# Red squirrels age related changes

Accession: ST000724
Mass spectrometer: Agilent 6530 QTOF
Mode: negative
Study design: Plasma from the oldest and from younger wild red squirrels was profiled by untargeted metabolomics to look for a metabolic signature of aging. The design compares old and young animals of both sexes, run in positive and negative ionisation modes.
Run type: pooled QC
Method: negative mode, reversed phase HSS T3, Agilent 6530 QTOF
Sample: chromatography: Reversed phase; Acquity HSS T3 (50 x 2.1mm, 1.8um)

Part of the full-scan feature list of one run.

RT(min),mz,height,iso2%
23.91,579.442,1.8e3,-
23.91,788.506,1.8e3,-
23.91,866.517,1.8e3,-
23.91,616.515,1.8e3,-
23.91,101.025,1.8e3,-
23.91,606.486,1.7e3,-
23.91,771.567,1.5e3,-
23.91,576.473,1.5e3,-
23.91,215.033,1.4e3,-
23.91,115.921,1.4e3,-
23.91,163.898,8.8e3,-
23.91,119.908,7.1e3,31
23.91,160.842,4.7e3,-
23.91,162.838,3.7e3,-
23.91,172.868,2.2e3,-
23.91,386.235,1.5e3,-
23.92,248.961,5.5e3,-
23.92,205.840,3.3e3,-
23.92,165.895,3.0e3,-
23.92,207.836,3.0e3,-
23.92,110.977,2.1e3,-
23.92,180.899,1.9e3,-
23.92,586.496,1.3e3,-
23.93,351.185,3.0e3,-
23.93,170.871,2.8e3,-
23.93,180.973,2.2e3,-
23.93,984.517,1.8e3,-
23.93,215.869,1.3e3,-
23.93,226.978,1.3e3,-
23.94,174.956,5.2e3,-
23.94,838.518,4.6e3,49
23.94,916.533,4.3e3,24
23.94,211.917,1.3e3,-
23.94,85.947,1.3e3,-
23.95,129.936,7.3e3,-
23.95,734.537,6.4e3,-
23.95,565.370,5.2e3,43
23.95,842.520,2.9e3,-
23.95,159.947,2.2e3,-
23.95,760.496,2.0e3,-
23.95,766.513,1.6e3,-
23.95,115.956,1.5e3,-
23.95,668.582,1.5e3,-
23.95,179.056,1.4e3,-
23.95,544.449,1.3e3,-
23.96,362.946,5.3e3,12
23.96,348.949,3.5e3,-
23.96,203.972,2.8e3,-
23.96,376.926,1.8e3,-
23.96,554.479,1.7e3,-
23.96,786.536,6.7e3,-
23.96,173.958,6.5e3,-
23.96,159.979,1.4e3,-
23.98,817.520,3.5e3,-
23.99,736.499,5.1e3,-
24.00,960.520,7.2e3,22
24.00,882.505,4.9e3,48
24.00,954.502,2.8e3,-
24.00,910.496,2.1e3,-
24.00,759.564,1.6e3,-
24.00,972.478,1.4e3,-
24.01,950.492,2.3e3,54
24.01,171.947,1.4e3,-
24.02,231.931,4.2e3,-
24.03,136.896,2.5e3,-
24.03,207.924,2.0e3,-
24.03,383.352,1.5e3,-
24.03,138.896,1.4e3,-
24.03,456.218,1.3e3,-
24.04,898.560,5.1e3,22
24.04,428.187,1.5e3,-
24.04,219.954,1.4e3,-
24.05,790.520,4.9e3,-
24.05,868.533,4.5e3,-
24.05,802.550,4.3e3,-
24.05,134.890,2.2e3,-
24.05,792.521,2.1e3,-
24.05,936.519,1.7e3,-
24.05,858.505,1.4e3,-
24.06,873.511,1.5e3,-
24.06,735.564,1.4e3,-
24.06,951.521,1.3e3,-
24.07,836.543,2.3e3,-
24.08,580.493,3.2e3,-
24.08,459.347,3.1e3,-
24.08,820.565,2.2e3,23
24.09,687.543,2.8e3,-
24.09,877.528,2.7e3,-
24.09,501.451,1.4e3,-
24.10,833.512,3.4e3,-
24.10,661.397,1.3e3,41
24.11,653.584,4.2e3,11
24.11,805.527,4.1e3,-
24.11,507.273,2.2e3,-
24.12,786.510,4.1e3,-
24.12,942.543,2.2e3,-
24.12,643.554,2.1e3,30
24.12,864.530,2.1e3,45
24.13,681.529,1.5e3,-
24.14,710.596,3.2e3,-
